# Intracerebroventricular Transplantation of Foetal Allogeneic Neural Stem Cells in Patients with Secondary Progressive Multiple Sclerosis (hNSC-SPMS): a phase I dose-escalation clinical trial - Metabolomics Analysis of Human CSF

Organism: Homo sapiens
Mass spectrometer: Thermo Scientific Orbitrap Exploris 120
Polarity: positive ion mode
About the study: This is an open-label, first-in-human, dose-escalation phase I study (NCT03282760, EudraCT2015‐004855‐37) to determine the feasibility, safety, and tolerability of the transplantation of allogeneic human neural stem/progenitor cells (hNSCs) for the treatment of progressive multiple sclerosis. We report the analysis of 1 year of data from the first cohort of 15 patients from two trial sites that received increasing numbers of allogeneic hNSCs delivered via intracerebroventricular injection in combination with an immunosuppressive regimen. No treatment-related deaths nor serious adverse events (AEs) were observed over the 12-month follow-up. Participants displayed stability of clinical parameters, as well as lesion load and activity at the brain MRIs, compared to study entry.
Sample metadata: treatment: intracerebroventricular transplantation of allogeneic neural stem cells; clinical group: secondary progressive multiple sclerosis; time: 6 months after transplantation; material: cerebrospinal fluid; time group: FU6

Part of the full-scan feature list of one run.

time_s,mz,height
42,257.074,4.8e5
42,325.233,4.7e5
42,247.092,4.1e5
42,233.113,4.0e5
42,290.160,3.9e5
42,183.084,3.8e5
42,247.129,3.8e5
42,367.150,3.8e5
42,176.128,3.7e5
42,291.070,3.6e5
42,144.102,3.6e5
42,163.123,3.3e5
42,349.062,3.3e5
42,292.103,3.1e5
42,224.128,3.0e5
42,309.238,3.0e5
42,194.118,2.8e5
42,246.091,2.8e5
42,212.103,2.7e5
42,152.047,2.7e5
42,206.012,2.4e5
42,158.118,2.3e5
42,295.059,2.2e5
42,226.068,2.2e5
42,189.073,2.1e5
42,144.982,2.1e5
42,102.128,2.1e5
42,269.074,2.0e5
42,106.050,1.9e5
42,113.035,1.7e5
42,153.066,1.6e5
42,190.071,1.5e5
42,108.081,1.3e5
42,250.104,1.2e5
42,174.112,1.2e5
42,172.133,1.2e5
42,273.048,1.0e5
42,186.112,9.5e4
42,626.121,8.6e4
42,158.154,8.1e4
42,142.086,7.9e4
42,172.097,7.4e4
42,391.091,7.0e4
43,72.081,7.4e5
43,232.154,5.3e5
43,261.058,4.8e5
43,173.078,4.4e5
43,94.065,3.4e5
43,148.043,3.1e5
43,242.982,2.7e5
43,115.050,2.6e5
43,193.097,2.0e5
43,175.002,1.3e5
43,126.055,1.2e5
43,218.988,9.8e4
43,76.039,9.8e4
43,133.061,9.5e4
43,158.081,9.2e4
43,143.082,9.2e4
43,136.062,8.3e4
43,213.076,7.9e4
43,173.128,7.6e4
43,170.081,7.3e4
43,344.215,7.3e4
43,265.023,6.9e4
43,668.177,6.4e4
43,212.053,5.3e4
43,135.003,6.7e5
43,271.227,3.6e5
43,181.053,3.2e5
43,217.105,3.1e5
43,102.055,2.8e5
43,146.081,2.3e5
43,272.020,2.2e5
43,168.064,2.2e5
43,260.106,1.8e5
43,128.071,1.6e5
43,297.242,1.5e5
43,96.045,1.2e5
43,285.242,1.1e5
43,124.039,8.5e4
43,233.982,8.3e4
43,259.154,5.7e4
43,329.160,6.1e5
43,132.987,5.4e5
43,172.977,2.7e5
43,519.139,2.6e5
43,261.131,2.0e5
43,446.120,2.0e5
43,593.158,1.6e5
43,210.050,1.2e5
43,273.097,1.0e5
43,176.029,9.0e4
43,218.920,7.7e4
43,195.123,7.4e4
43,405.107,7.3e4
43,174.128,6.9e4
43,373.025,6.0e4
43,110.060,5.1e4
43,611.169,4.2e4
43,477.146,3.0e5
43,269.138,8.7e4
43,310.876,6.4e4
43,362.226,6.2e4
43,308.879,5.2e4
43,192.961,5.0e4
43,498.837,4.0e4
44,256.821,3.9e5
44,316.776,1.2e5
44,272.230,7.1e4
44,370.741,6.8e4
44,220.118,6.8e4
44,239.149,6.0e4
44,199.180,5.6e4
44,441.189,5.4e4
44,260.815,5.0e4
44,376.732,4.8e4
44,265.998,4.4e4
44,250.996,4.3e4
44,428.700,4.0e4
44,364.916,3.9e4
44,171.149,1.9e5
44,205.097,8.1e4
44,175.090,6.1e4
44,188.071,5.8e4
44,656.227,4.2e4
44,318.773,3.9e4
44,667.177,9.9e4
44,185.128,7.6e4
44,582.208,7.4e4
44,430.697,9.1e4
44,432.694,7.5e4
44,490.652,4.2e4
44,491.162,4.1e4
45,374.735,1.0e5
45,488.655,4.2e4
46,312.782,9.0e4
46,434.691,4.4e4
46,147.003,6.2e4
46,125.071,6.7e4
47,236.998,5.0e5
47,203.975,5.5e4
47,258.980,2.3e5
47,316.939,9.5e4
48,131.930,8.1e4
48,149.940,7.1e4
48,669.175,4.5e4
48,324.735,3.9e4
48,172.956,4.6e5
48,175.955,7.3e4
48,167.013,4.0e4
48,99.014,9.3e4
49,113.071,4.1e4
49,176.952,3.9e4
49,106.520,4.0e4
49,94.045,2.2e5
49,125.986,8.2e4
49,90.008,7.6e4
49,143.040,6.4e4
49,105.520,6.3e4
49,110.522,6.2e4
49,110.542,4.3e4
49,83.039,3.8e4
49,145.990,3.8e4
49,73.532,1.5e5
49,127.979,6.4e4
49,177.008,6.0e4
49,134.039,5.3e4
49,182.029,5.3e4
49,102.553,4.0e4
50,83.536,9.3e4
50,83.038,7.3e4
50,158.998,6.3e4
50,255.375,4.1e4
50,99.014,1.4e5
51,186.009,7.2e4
51,162.993,6.4e4
51,177.039,5.4e4
51,173.977,5.3e4
51,266.884,3.9e4
52,190.988,2.2e5
52,275.889,4.4e4
52,214.004,9.8e4
52,140.996,5.2e4
52,126.972,1.7e5
52,142.966,1.1e5
52,149.956,7.8e4
52,146.961,3.9e4
53,303.884,5.8e4
53,303.574,2.2e5
53,302.573,2.1e5
53,304.575,2.1e5
53,303.074,1.6e5
53,302.073,1.6e5
53,185.983,1.3e5
53,604.139,6.9e4
53,605.141,5.0e4
53,606.141,4.9e4
53,608.144,4.7e4
53,101.011,4.0e4
